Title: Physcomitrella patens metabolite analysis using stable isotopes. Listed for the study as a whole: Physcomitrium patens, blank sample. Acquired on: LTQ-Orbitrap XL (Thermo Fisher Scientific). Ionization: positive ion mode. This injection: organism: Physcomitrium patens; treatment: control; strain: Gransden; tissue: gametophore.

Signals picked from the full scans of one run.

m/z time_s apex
445.134 1018 2.6e4
373.342 1018 2.4e4
403.056 1018 1.7e4
188.645 1018 1.7e4
176.013 1018 1.7e4
339.312 1020 1.6e5
373.286 1020 1.5e5
373.306 1020 1.3e5
187.118 1020 2.4e4
214.655 1021 7.3e4
428.302 1021 2.2e4
486.255 1023 1.9e4
302.207 1025 8.4e4
318.155 1025 3.4e4
261.108 1025 2.6e4
181.050 1027 8.3e4
333.202 1027 5.5e4
396.014 1027 2.2e4
443.027 1027 2.2e4
290.189 1027 2.1e4
490.153 1027 1.8e4
325.205 1027 1.6e4
187.131 1029 4.3e4
187.168 1029 4.1e4
187.172 1029 4.1e4
485.198 1029 2.4e4
521.083 1029 1.8e4
309.181 1029 1.8e4
358.199 1029 1.7e4
373.309 1030 1.1e5
286.228 1030 9.4e4
373.281 1030 8.0e4
373.277 1030 6.4e4
187.658 1030 6.0e4
188.152 1030 5.9e4
373.318 1030 5.4e4
187.648 1030 5.1e4
315.226 1030 5.1e4
120.081 1030 4.6e4
314.215 1030 4.6e4
373.322 1030 4.0e4
174.091 1030 3.8e4
187.646 1030 3.4e4
332.687 1030 2.2e4
376.306 1030 1.9e4
216.149 1030 1.8e4
188.636 1030 1.8e4
487.289 1030 1.7e4
409.273 1030 1.7e4
578.538 1030 1.6e4
578.640 1030 1.6e4
187.139 1032 8.6e4
294.101 1032 8.5e4
187.165 1032 8.0e4
187.163 1032 7.1e4
188.070 1032 4.8e4
187.656 1032 4.1e4
187.186 1032 3.4e4
373.335 1032 3.3e4
187.117 1032 3.2e4
373.331 1032 3.0e4
187.175 1032 2.8e4
187.133 1032 2.6e4
187.119 1032 2.6e4
187.188 1032 2.6e4
373.267 1032 2.4e4
187.110 1032 2.2e4
187.113 1032 2.1e4
187.449 1032 2.1e4
187.193 1032 1.9e4
188.621 1032 1.8e4
187.107 1032 1.6e4
187.190 1032 1.6e4
411.186 1034 5.9e4
187.202 1034 2.0e4
187.101 1034 1.9e4
187.128 1035 2.7e4
321.184 1037 8.4e4
163.039 1037 6.6e4
199.649 1037 3.9e4
209.092 1037 2.4e4
205.106 1037 1.8e4
205.105 1037 1.8e4
575.151 1039 1.3e5
200.151 1039 3.7e4
743.350 1039 2.5e4
604.144 1039 2.2e4
631.198 1039 1.9e4
152.128 1041 1.1e5
368.155 1041 6.5e4
466.007 1041 3.8e4
171.065 1041 3.2e4
214.655 1043 1.2e5
758.141 1043 1.1e5
283.175 1043 1.1e5
398.291 1043 8.8e4
117.091 1043 6.2e4
353.050 1043 6.1e4
394.022 1043 6.0e4
648.272 1043 3.7e4
328.233 1043 3.6e4
393.014 1043 2.6e4
369.040 1043 2.2e4
398.166 1043 1.7e4
1128.195 1043 1.6e4
519.230 1045 1.3e5
406.134 1045 3.2e4
115.527 1045 2.1e4
157.084 1047 4.5e4
222.652 1047 3.4e4
166.144 1047 3.1e4
135.097 1047 2.8e4
135.106 1047 2.7e4
234.018 1047 2.0e4
420.114 1047 1.8e4
536.198 1049 4.5e4
135.104 1049 4.4e4
178.134 1049 3.7e4
458.129 1049 2.1e4
304.285 1051 3.4e4
102.091 1054 6.8e4
475.156 1054 4.7e4
396.150 1054 3.7e4
201.147 1054 2.2e4
371.641 1054 2.1e4
316.212 1056 1.3e5
195.088 1056 9.4e4
548.161 1056 5.8e4
102.034 1056 3.5e4
223.660 1056 1.7e4
531.134 1056 1.6e4
110.020 1059 7.1e4
356.218 1059 5.1e4
419.118 1061 1.2e5
383.097 1061 2.8e4
422.138 1061 2.5e4
195.065 1061 1.7e4
648.272 1064 9.0e4
392.218 1064 2.5e4
698.250 1066 1.7e4
261.181 1069 1.5e5
390.140 1069 1.1e5
600.215 1069 9.8e4
397.993 1069 4.0e4
265.112 1069 3.5e4
214.655 1069 2.5e4
171.149 1071 1.4e5
281.066 1071 3.8e4
294.861 1071 2.3e4
614.172 1071 1.8e4
147.044 1074 7.4e4
557.293 1074 1.7e4
294.101 1076 5.5e4
412.146 1076 4.4e4
670.318 1076 3.3e4
398.166 1076 3.2e4
283.081 1076 2.8e4
388.088 1079 8.9e4
450.124 1079 8.9e4
457.112 1079 4.4e4
433.098 1079 4.0e4
362.145 1079 2.0e4
520.196 1079 1.8e4
158.003 1081 1.6e5
158.961 1081 9.2e4
407.281 1081 2.4e4
377.087 1081 2.1e4
351.071 1084 7.7e4
367.160 1084 7.2e4
531.134 1084 6.6e4
349.149 1084 5.2e4
249.061 1084 5.2e4
231.050 1084 5.0e4
384.186 1084 4.9e4
204.144 1084 4.2e4
495.113 1084 3.8e4
395.097 1084 3.5e4
355.169 1084 2.4e4
377.641 1084 2.0e4
464.166 1084 2.0e4
292.192 1084 1.8e4
369.082 1086 5.1e4
300.199 1086 2.8e4
447.113 1086 2.6e4
614.172 1088 1.6e5
158.003 1088 1.4e5
316.103 1088 1.3e5
427.157 1088 1.2e5
464.140 1088 1.2e5
397.993 1088 1.2e5
356.218 1088 7.8e4
369.040 1088 7.3e4
360.129 1088 7.1e4
281.066 1088 6.6e4
394.022 1088 5.6e4
231.990 1088 4.2e4
181.050 1088 4.2e4
912.240 1088 4.0e4
650.056 1088 3.7e4
651.065 1088 3.3e4
